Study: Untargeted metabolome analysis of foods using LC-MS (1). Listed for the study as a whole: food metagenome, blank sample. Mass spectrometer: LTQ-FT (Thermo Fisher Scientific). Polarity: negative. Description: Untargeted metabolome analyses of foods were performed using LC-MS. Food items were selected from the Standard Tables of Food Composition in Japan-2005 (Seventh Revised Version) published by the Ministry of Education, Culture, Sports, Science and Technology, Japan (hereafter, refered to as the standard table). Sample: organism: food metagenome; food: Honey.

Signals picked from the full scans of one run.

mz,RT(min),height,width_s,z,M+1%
559.173,38.98,5.5e4,124,1,26
361.147,39.02,7.3e4,54,-,-
539.228,39.06,1.0e5,14,1,21
817.225,39.30,1.8e5,14,1,33
771.222,39.30,5.2e4,14,1,27
586.191,39.38,5.9e4,62,-,-
361.147,39.42,5.4e4,22,-,-
701.276,39.74,6.9e4,29,1,28
625.132,39.82,6.4e4,17,1,26
571.217,39.90,5.9e4,82,-,-
525.213,39.94,1.4e5,113,1,21
477.193,39.94,6.7e4,22,1,20
363.163,40.35,1.5e5,19,1,13
539.228,40.55,1.3e5,17,1,26
225.060,40.59,7.8e4,14,-,-
428.167,40.79,7.9e4,19,1,21
739.196,40.86,7.3e5,14,1,30
225.060,41.11,7.7e4,35,-,-
555.223,41.11,6.4e4,12,1,23
517.150,41.14,9.9e4,21,1,19
557.238,41.14,9.3e4,16,1,23
337.090,41.19,1.5e5,19,1,13
281.137,41.26,1.2e5,9,1,14
461.198,41.37,2.3e5,16,1,17
281.137,41.37,1.4e5,12,1,12
433.204,41.41,8.1e4,16,1,17
685.245,41.53,5.2e5,13,1,27
609.138,41.53,1.5e5,18,1,27
509.218,41.60,7.8e4,14,1,20
225.060,41.68,6.9e4,19,1,7
539.228,41.72,1.6e5,26,1,23
428.167,41.76,1.5e5,24,1,22
507.203,41.80,6.7e4,73,1,22
433.204,41.92,2.3e5,14,1,19
225.060,41.96,7.2e4,16,-,-
225.060,42.19,6.9e4,16,-,-
337.090,42.23,1.9e5,19,1,13
441.172,42.27,5.3e4,16,1,21
523.197,42.38,6.8e5,23,1,21
609.138,42.38,1.9e5,14,1,24
755.191,42.42,1.0e5,16,1,34
367.100,42.42,5.0e4,21,1,15
687.261,42.54,1.8e5,14,1,28
225.060,42.78,7.1e4,42,-,-
428.167,42.85,6.0e4,19,1,22
509.218,42.93,5.5e4,70,1,21
361.147,43.05,7.7e4,18,-,-
687.261,43.08,5.2e4,21,1,32
367.100,43.16,5.0e4,18,1,18
593.143,43.35,3.1e5,16,1,25
525.213,43.46,2.2e5,62,1,20
623.153,43.58,4.0e5,16,1,26
225.060,43.93,6.1e4,23,-,-
593.143,44.07,1.9e5,16,1,25
225.060,44.11,5.4e4,9,1,10
225.060,44.26,5.3e4,9,-,-
703.256,44.37,5.9e4,41,1,29
361.147,44.41,2.0e6,22,1,13
723.296,44.41,1.2e6,18,1,30
541.207,44.41,1.5e5,25,1,22
301.127,44.41,9.4e4,18,1,14
593.143,44.63,1.3e5,14,1,26
571.233,45.08,1.1e5,18,1,28
723.295,45.12,1.0e6,16,1,32
301.127,45.12,1.0e5,16,1,13
225.060,45.15,5.4e4,15,-,-
725.312,45.19,1.5e5,20,1,33
345.153,45.34,5.3e4,16,1,14
579.164,45.49,1.8e5,15,1,29
300.997,45.49,5.2e4,36,1,16
347.168,45.52,9.0e4,29,1,16
723.296,45.63,1.2e5,18,1,36
725.312,45.67,2.0e5,16,1,35
727.327,45.67,9.9e4,16,1,41
225.060,45.90,5.2e4,58,1,9
609.174,46.01,2.6e5,14,1,25
655.179,46.01,6.0e4,16,1,29
338.101,46.13,5.2e4,24,1,20
607.159,46.17,1.7e5,17,1,28
363.163,46.37,6.5e5,16,1,13
727.327,46.37,1.3e5,14,1,33
351.142,46.40,5.9e4,28,1,19
1019.485,46.48,2.1e5,14,1,55
609.174,46.80,8.7e4,16,1,27
349.184,46.80,6.9e4,28,1,16
363.163,46.99,2.2e5,21,-,-
409.162,48.55,6.5e4,17,1,26
525.213,48.67,5.8e4,17,1,20
345.152,48.71,2.7e5,20,1,14
459.182,48.96,5.3e5,19,1,18
279.122,48.96,3.0e5,14,1,13
559.248,48.96,1.2e5,15,1,30
630.237,49.36,9.2e4,20,1,33
285.132,50.02,8.7e4,17,1,13
347.168,50.14,9.3e4,17,1,16
630.236,50.22,2.2e5,20,1,31
1019.484,50.55,1.8e5,15,1,53
351.105,50.63,3.7e5,17,1,14
531.166,50.63,6.3e4,17,1,26
369.179,51.08,5.0e4,18,1,21
